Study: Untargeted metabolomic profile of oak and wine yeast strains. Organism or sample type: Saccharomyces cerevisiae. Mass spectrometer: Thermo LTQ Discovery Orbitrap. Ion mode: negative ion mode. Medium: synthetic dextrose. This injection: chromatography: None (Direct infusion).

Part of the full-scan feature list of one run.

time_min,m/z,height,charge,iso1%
0.35,72.954,4.2e4,-,-
0.35,292.827,3.3e4,-,-
0.35,164.178,3.3e4,-,-
0.36,656.128,2.9e5,2,65
0.36,157.064,1.8e5,-,-
0.36,164.066,1.0e5,-,-
0.36,72.929,7.1e4,-,-
0.36,72.914,6.1e4,-,-
0.36,238.859,5.2e4,-,-
0.36,655.513,3.3e4,-,-
0.36,81.649,3.0e4,-,-
0.37,164.088,9.3e4,-,-
0.37,164.106,6.2e4,-,-
0.37,326.632,4.8e4,-,-
0.37,261.002,3.0e4,-,-
0.38,655.802,1.7e5,-,-
0.39,656.237,2.9e5,-,-
0.39,164.055,1.0e5,-,-
0.39,72.920,9.5e4,-,-
0.39,326.590,2.0e5,-,-
0.40,198.905,1.5e5,-,-
0.40,320.843,3.9e4,-,-
0.40,276.854,3.3e4,-,-
0.40,196.353,2.5e4,-,-
0.41,72.918,7.2e4,-,-
0.41,164.154,7.0e4,-,-
0.41,72.952,5.5e4,-,-
0.41,72.954,4.7e4,-,-
0.42,656.088,3.1e5,-,-
0.42,655.907,2.9e5,1,25
0.42,655.698,1.0e5,-,-
0.42,164.002,9.7e4,-,-
0.43,656.222,3.6e5,-,-
0.43,656.465,2.4e5,-,-
0.43,220.887,1.5e5,-,-
0.43,164.119,9.0e4,-,-
0.43,164.101,8.7e4,-,-
0.43,182.931,5.2e4,-,-
0.43,72.963,3.1e4,-,-
0.43,326.616,1.0e5,-,-
0.43,164.093,1.0e5,-,-
0.43,164.133,6.7e4,-,-
0.43,72.939,6.2e4,-,-
0.43,72.956,4.4e4,-,-
0.43,87.290,2.6e4,-,-
0.43,72.982,1.8e4,-,-
0.44,656.249,3.3e5,-,-
0.44,656.661,2.6e5,-,-
0.44,164.138,6.5e4,-,-
0.44,72.960,5.1e4,-,-
0.44,180.989,4.0e4,-,-
0.44,99.043,3.2e4,-,-
0.44,356.985,3.0e4,-,-
0.44,72.977,2.3e4,-,-
0.45,656.647,3.9e5,-,-
0.45,656.852,8.4e4,-,-
0.45,72.949,6.5e4,-,-
0.45,72.969,6.0e4,-,-
0.45,657.122,5.2e4,-,-
0.45,326.625,4.2e4,-,-
0.45,72.958,4.0e4,-,-
0.45,72.973,3.6e4,-,-
0.46,656.190,3.5e5,-,-
0.46,655.755,7.3e4,-,-
0.46,163.993,7.2e4,-,-
0.46,97.030,3.0e4,-,-
0.47,656.534,2.6e5,-,-
0.47,656.754,1.2e5,-,-
0.47,164.114,9.9e4,-,-
0.47,164.111,9.7e4,-,-
0.47,164.129,9.0e4,-,-
0.47,164.097,8.4e4,-,-
0.47,164.143,7.0e4,-,-
0.47,72.947,6.4e4,-,-
0.47,164.160,6.1e4,-,-
0.47,72.941,5.8e4,-,-
0.47,72.957,5.8e4,-,-
0.47,656.711,1.7e5,-,-
0.47,164.037,6.8e4,-,-
0.47,72.939,5.3e4,-,-
0.47,679.612,5.0e4,-,-
0.48,656.044,3.7e5,-,-
0.48,72.946,5.3e4,-,-
0.49,655.953,2.9e5,-,-
0.49,164.016,8.8e4,-,-
0.49,655.533,7.9e4,-,-
0.49,164.028,7.6e4,-,-
0.49,72.882,5.0e4,-,-
0.50,656.269,3.5e5,-,-
0.50,655.835,2.5e5,-,-
0.50,164.075,1.0e5,-,-
0.50,83.014,4.7e4,-,-
0.50,94.981,3.0e4,-,-
0.51,656.154,3.9e5,-,-
0.51,656.206,3.1e5,-,-
0.51,164.080,9.3e4,-,-
0.51,72.912,7.0e4,-,-
0.51,72.911,6.9e4,-,-
0.51,72.933,5.7e4,-,-
0.51,137.028,3.8e4,-,-
